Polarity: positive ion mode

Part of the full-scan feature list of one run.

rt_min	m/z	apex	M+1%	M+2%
0.74	266.882	2.1e3	-	-
0.75	255.945	6.3e3	-	-
0.75	236.999	3.0e3	-	-
0.75	357.080	2.6e3	-	-
0.76	203.035	7.2e3	-	-
0.76	255.942	5.9e3	-	-
0.76	147.989	2.1e3	-	-
0.76	272.933	3.5e3	-	-
0.76	185.559	3.2e3	-	-
0.76	130.017	3.2e3	-	-
0.76	169.044	3.0e3	-	-
0.76	274.965	2.6e3	-	-
0.77	239.966	2.6e3	-	-
0.78	206.048	5.4e3	-	-
0.78	173.001	2.1e3	-	-
0.79	159.968	1.0e4	-	-
0.79	231.907	3.1e3	-	-
0.79	202.012	2.9e3	-	-
0.79	108.536	2.2e3	-	-
0.80	220.023	5.9e3	-	-
0.81	195.962	5.0e3	-	-
0.81	218.980	3.9e3	-	-
0.81	255.006	2.7e3	-	-
0.81	241.983	2.3e3	-	-
0.82	279.907	2.4e3	-	-
0.82	172.998	2.3e3	-	-
0.83	203.008	1.1e4	-	-
0.84	171.534	8.3e3	-	-
0.84	181.026	5.3e3	-	-
0.84	236.995	2.7e3	-	-
0.84	210.019	2.4e3	-	-
0.84	380.996	2.2e3	-	-
0.84	196.988	2.1e3	-	-
0.84	113.034	9.2e3	-	-
0.84	261.057	6.3e3	12	-
0.84	313.052	5.2e3	25	22
0.84	162.529	4.9e3	-	-
0.84	347.041	3.2e3	-	-
0.84	192.007	2.6e3	-	-
0.85	346.021	3.5e3	-	-
0.86	412.980	2.4e3	-	-
0.86	283.024	4.0e3	-	-
0.86	349.985	2.7e3	-	-
0.87	266.033	1.2e4	-	-
0.87	95.049	1.0e4	7	-
0.87	255.942	5.5e3	-	-
0.87	121.064	2.2e3	-	-
0.88	91.053	6.2e3	9	-
0.88	301.075	2.5e3	-	-
0.88	317.994	2.3e3	-	-
0.89	236.995	2.5e3	-	-
0.90	615.209	2.5e3	-	-
0.91	189.521	5.5e3	-	-
0.91	240.972	3.0e3	-	-
0.92	344.058	9.7e3	-	-
0.92	173.029	5.8e3	-	-
0.92	304.065	4.1e3	-	-
0.92	202.037	3.3e3	-	-
0.92	378.036	3.2e3	-	-
0.92	419.060	3.0e3	18	-
0.92	205.996	2.4e3	-	-
0.92	247.051	2.2e3	-	-
0.92	322.076	8.7e3	-	-
0.92	360.023	7.8e3	13	-
0.92	272.960	6.6e3	-	-
0.92	180.516	5.3e3	-	-
0.92	286.054	2.1e3	-	-
0.92	276.072	2.0e3	-	-
0.93	132.101	6.4e3	10	-
0.93	205.063	5.1e3	-	-
0.93	300.006	2.4e3	-	-
0.93	216.053	7.1e3	-	-
0.93	86.096	6.1e3	-	-
0.94	248.149	1.0e4	12	-
0.95	236.995	2.7e3	-	-
0.96	232.927	4.1e3	-	-
0.96	130.015	2.9e3	-	-
0.97	195.963	4.2e3	-	-
0.97	169.044	2.9e3	-	-
0.97	239.962	2.5e3	-	-
0.97	241.156	2.4e3	-	-
0.98	241.976	2.6e3	-	-
0.98	239.966	2.5e3	-	-
0.98	255.942	6.2e3	-	-
0.98	272.933	3.3e3	-	-
0.98	176.036	2.7e3	-	-
1.00	194.156	4.5e3	-	-
1.00	359.040	2.0e3	-	-
1.01	86.096	7.6e3	7	-
1.01	300.005	3.7e3	-	-
1.01	233.043	2.9e3	-	-
1.01	200.078	2.4e3	-	-
1.01	275.094	3.3e3	-	-
1.02	77.039	1.1e4	-	-
1.02	194.153	9.4e3	-	-
1.02	88.021	7.0e3	-	-
1.02	280.098	6.9e3	-	-
1.02	100.112	6.8e3	-	-
1.02	368.847	6.2e3	-	-
1.02	133.103	4.2e3	-	-
1.02	174.145	2.5e3	-	-
1.02	291.968	2.1e3	-	-
1.03	385.128	5.5e3	-	-
1.03	255.945	7.0e3	-	-
1.03	174.149	2.6e3	-	-
1.03	170.065	2.4e3	-	-
1.03	136.062	2.2e3	-	-
1.04	355.074	4.5e3	-	-
1.04	651.106	6.2e3	24	15
1.04	130.049	5.3e3	-	-
1.04	538.124	3.2e3	19	-
1.04	217.707	3.2e3	-	-
1.04	239.969	2.9e3	-	-
1.04	319.066	2.5e3	34	-
1.05	318.068	6.7e3	39	-
1.05	298.570	4.5e3	27	-
1.05	355.070	4.4e3	-	-
1.05	334.040	3.6e3	32	-
1.05	412.987	2.4e3	35	-
1.05	337.040	6.2e3	45	-
1.05	275.569	3.1e3	-	-
1.05	353.015	3.0e3	25	-
1.06	338.040	2.1e3	34	-
1.06	258.130	2.1e3	-	-
1.08	271.920	2.2e3	-	-
1.10	189.007	2.6e3	-	-
1.12	239.962	3.0e3	-	-
1.14	216.083	2.6e3	-	-
1.14	271.916	2.3e3	-	-
1.14	111.009	3.4e3	-	-
1.14	230.889	2.2e3	-	-
1.16	241.976	2.4e3	-	-
1.16	145.001	3.2e3	-	-
1.16	307.908	2.7e3	-	-
1.18	130.015	3.4e3	-	-
1.18	279.907	2.8e3	-	-
1.19	272.933	4.6e3	-	-
1.19	146.975	2.5e3	-	-
1.20	218.974	3.7e3	-	-
1.22	257.979	6.6e3	-	-
1.22	308.953	2.3e3	-	-
1.22	215.092	6.3e3	-	-
1.23	195.961	4.1e3	-	-
1.23	282.907	2.3e3	-	-
1.23	101.950	2.1e3	-	-
1.24	220.169	3.2e3	-	-
1.24	146.978	2.7e3	-	-
1.24	195.966	4.0e3	-	-
1.25	136.061	6.8e3	-	-
1.25	290.086	4.8e3	14	-
1.25	231.907	4.1e3	-	-
1.25	218.974	4.0e3	-	-
1.25	239.966	3.4e3	-	-
1.25	137.969	2.4e3	-	-
1.26	289.927	3.6e3	-	-
1.26	255.006	2.9e3	-	-
1.27	274.965	3.4e3	-	-
1.28	158.961	5.9e3	-	-
1.28	220.166	2.9e3	-	-
1.30	220.169	3.1e3	18	-
1.30	230.889	2.2e3	-	-
1.30	146.029	2.3e3	-	-
1.31	357.077	3.1e3	-	-
1.31	307.904	2.7e3	-	-
1.31	146.975	2.4e3	-	-
1.32	279.910	2.7e3	-	-
1.32	271.913	2.5e3	-	-
1.33	216.083	2.4e3	-	-
1.33	302.926	2.1e3	26	-
1.34	145.002	3.2e3	-	-
1.34	236.992	2.9e3	-	-
1.34	282.907	2.2e3	-	-
1.35	325.916	3.0e3	-	-
1.36	239.969	3.5e3	-	-
1.36	279.907	3.0e3	-	-
1.36	272.933	4.7e3	-	-
1.36	130.018	2.9e3	-	-
1.37	257.979	6.3e3	-	-
1.37	255.006	2.4e3	-	-
1.37	218.151	1.1e4	-	-
1.39	216.086	2.3e3	-	-
1.40	266.882	2.1e3	-	-
1.41	307.910	2.6e3	-	-
1.42	322.054	4.3e3	-	-
1.42	239.966	3.0e3	-	-
1.42	241.979	2.4e3	-	-
1.43	339.665	2.7e3	39	-
1.46	285.100	2.1e3	-	-
1.47	154.021	6.6e3	16	-
1.47	135.030	5.4e3	-	-
1.47	368.051	3.5e3	-	-
1.47	234.028	2.8e3	-	-
1.47	239.006	2.2e3	-	-
1.48	119.035	1.1e4	-	-
1.48	412.075	9.2e3	-	-
1.48	229.152	6.0e3	-	-
1.48	369.011	4.3e3	-	-
1.48	413.088	2.9e3	-	-
1.48	396.099	2.3e3	32	23
1.48	355.069	2.3e3	-	-
1.48	269.086	8.5e3	-	-
1.48	621.119	5.9e3	35	-
1.48	222.040	5.9e3	-	-
1.48	482.999	5.8e3	21	-
1.48	388.041	5.4e3	-	-
1.48	422.102	5.1e3	37	-
1.48	216.017	3.9e3	-	-
1.48	163.026	2.7e3	32	-
1.48	411.059	2.2e3	-	-
1.48	423.012	2.2e3	-	-
1.49	193.002	8.4e3	-	-
1.49	429.067	7.9e3	16	-
1.49	638.110	6.8e3	23	-
1.49	237.989	6.3e3	-	-
1.49	370.028	6.3e3	-	-
1.49	337.061	5.2e3	-	-
1.49	205.020	4.5e3	-	-
1.52	77.039	1.2e4	-	-
1.52	198.942	1.1e4	-	-
1.52	299.048	1.1e4	-	-
1.52	188.920	9.5e3	-	-
1.52	318.879	8.8e3	-	-
1.52	194.154	7.8e3	-	-
1.52	280.098	7.6e3	-	-
1.52	100.113	7.4e3	-	-
1.52	350.834	6.7e3	-	-
1.52	216.951	2.9e3	-	-
1.52	297.923	2.9e3	-	-
1.52	427.998	2.2e3	-	-
1.55	274.965	2.8e3	-	-
1.55	261.898	2.1e3	-	-
1.56	146.976	2.4e3	-	-
1.57	112.006	3.5e3	-	-
1.58	216.089	2.4e3	-	-
1.59	137.969	2.3e3	-	-
1.59	220.169	2.8e3	-	-
1.60	316.051	5.1e3	-	-
1.60	261.898	2.1e3	-	-
1.63	255.945	8.1e3	-	-
1.66	173.078	9.7e3	-	-
1.68	255.006	2.7e3	-	-
1.68	279.907	2.6e3	-	-
1.69	274.965	3.6e3	-	-
1.69	307.908	2.9e3	-	-
1.69	216.089	2.5e3	-	-
1.69	147.989	2.3e3	-	-
1.70	162.007	4.1e3	-	-
1.70	203.034	9.4e3	-	-
1.71	108.536	2.2e3	-	-
1.71	308.953	2.4e3	-	-
1.71	204.046	2.3e3	-	-
1.72	257.975	7.0e3	-	-
1.72	79.018	6.9e3	-	-
1.72	220.023	7.7e3	-	-
1.72	187.055	5.9e3	21	18
1.73	118.122	8.2e3	8	-
1.74	216.083	2.4e3	-	-
1.75	185.559	3.2e3	-	-
1.75	171.992	2.4e3	-	-
1.75	290.944	8.3e3	-	-
1.75	145.001	3.3e3	-	-
1.76	160.987	1.2e4	-	-
1.77	257.975	7.3e3	-	-
1.77	293.072	3.1e3	14	-
1.78	134.116	1.1e4	-	-
1.79	236.995	2.8e3	-	-
1.79	216.086	2.5e3	-	-
1.80	920.266	2.0e3	51	-
1.80	241.976	2.6e3	-	-
1.82	255.006	2.5e3	-	-
1.82	239.966	3.6e3	-	-
1.82	216.089	2.3e3	-	-
1.83	171.992	2.1e3	-	-
1.84	246.206	4.0e3	-	-
1.85	255.945	9.1e3	-	-
1.86	309.663	3.2e3	42	-
1.86	504.192	2.3e3	-	-
1.86	351.164	2.1e3	41	-
1.87	101.950	2.2e3	-	-
1.87	167.012	1.2e4	-	-
1.87	346.031	2.7e3	-	-
1.87	355.038	2.3e3	-	-
1.87	255.010	2.3e3	-	-
1.87	405.699	2.1e3	56	-
1.88	247.167	4.2e3	-	-
1.88	124.086	3.2e3	-	-
1.88	239.966	3.9e3	-	-
1.89	992.291	2.1e3	91	-
1.89	659.235	6.0e3	27	-
1.89	129.979	3.8e3	-	-
1.90	149.059	1.2e4	10	-
1.90	302.460	7.5e3	43	-
1.90	245.061	3.7e3	-	-
1.90	821.290	3.6e3	35	-
1.90	243.554	3.4e3	-	-
1.90	204.031	3.3e3	-	-
1.90	352.000	2.7e3	-	-
1.90	527.743	2.6e3	57	-
1.90	272.021	2.3e3	-	-
1.90	210.051	2.3e3	-	-
1.91	267.029	6.7e3	-	-
1.91	333.991	6.3e3	15	-
1.91	456.194	6.0e3	37	-
1.91	102.046	5.5e3	-	-
1.91	91.054	5.1e3	-	-
1.91	453.185	4.8e3	48	-
1.91	119.071	4.0e3	-	-
1.91	369.115	3.9e3	-	-
1.91	302.001	3.7e3	-	-
1.91	93.069	3.6e3	-	-
1.91	188.067	3.5e3	-	-
1.91	445.201	3.3e3	54	-
1.91	77.038	2.8e3	-	-
1.92	281.113	2.4e3	-	-
1.92	461.481	3.4e3	71	-
1.93	461.728	4.2e3	-	-
1.93	316.683	3.0e3	-	-
1.93	425.546	5.9e3	61	-
1.93	461.475	4.1e3	59	-
1.93	320.096	2.8e3	-	-
1.94	368.156	4.0e3	-	-
1.94	417.618	3.4e3	-	-
1.94	244.165	3.4e3	-	-
1.94	417.822	4.1e3	-	-
1.94	368.150	2.9e3	-	-
1.94	241.976	2.7e3	-	-
1.94	195.958	2.6e3	-	-
1.94	521.772	2.4e3	86	-
1.95	418.022	2.7e3	-	-
1.95	325.500	2.6e3	-	-
1.95	522.020	2.4e3	37	-
1.95	147.033	2.2e3	-	-
1.96	176.552	3.9e3	-	-
1.96	347.863	2.7e3	69	-
1.96	341.860	2.4e3	61	-
1.96	325.169	4.3e3	-	-
1.96	319.493	2.3e3	-	-
1.97	312.166	5.9e3	-	-
1.97	325.164	4.9e3	-	-
1.97	250.090	6.7e3	-	-
1.97	403.717	6.0e3	-	-
1.97	348.845	5.6e3	55	-
1.97	574.129	4.7e3	-	-
1.97	467.747	4.0e3	50	-
1.97	136.061	4.0e3	-	-
1.97	353.192	3.3e3	-	-
1.97	306.541	3.0e3	32	-
1.97	269.815	2.8e3	-	-
1.98	404.193	7.0e3	42	-
1.98	305.085	3.5e3	-	-
1.98	423.165	2.9e3	27	-
1.98	350.211	3.1e3	-	-
1.98	195.963	2.8e3	-	-
1.98	590.120	2.2e3	-	-
1.98	261.895	2.1e3	-	-
1.98	116.052	2.1e3	-	-
1.98	430.205	2.1e3	-	-
1.99	408.221	5.8e3	39	-
1.99	341.205	2.4e3	43	-
1.99	460.089	2.1e3	-	-
1.99	320.164	2.1e3	-	-
1.99	266.160	3.2e3	33	-
2.00	248.133	3.0e3	-	-
2.00	427.242	2.5e3	43	-
2.00	495.255	3.8e3	-	-
2.01	291.164	4.6e3	-	-
2.01	364.874	1.1e4	62	-
2.01	216.083	2.2e3	-	-
2.02	350.836	7.0e3	-	-
2.02	88.023	6.2e3	-	-
2.02	77.039	5.9e3	-	-
2.02	280.098	5.1e3	-	-
2.02	368.847	4.4e3	-	-
2.02	100.111	4.3e3	-	-
2.02	216.951	3.7e3	-	-
2.02	239.969	5.0e3	-	-
2.02	381.699	4.3e3	37	-
2.02	218.974	4.2e3	-	-
2.02	182.985	3.6e3	-	-
2.02	339.068	3.0e3	-	-
2.02	271.920	2.2e3	-	-
2.03	236.070	6.9e3	-	-
2.03	202.013	5.0e3	-	-
2.03	302.674	4.1e3	43	-
2.03	332.195	2.9e3	-	-
2.04	185.022	7.9e3	-	-
2.04	236.999	3.1e3	-	-
2.04	315.679	2.1e3	-	-
2.04	255.010	2.3e3	-	-
2.04	353.194	2.2e3	-	-
2.06	246.646	4.5e3	-	-
2.06	129.979	3.7e3	-	-
2.06	165.046	5.7e3	-	-
2.06	411.194	3.1e3	-	-
2.06	282.907	2.3e3	-	-
2.07	255.945	1.2e4	-	-
2.07	490.203	4.1e3	39	-
2.07	257.979	6.3e3	-	-
2.07	536.230	4.2e3	45	-
2.07	295.127	3.3e3	-	-
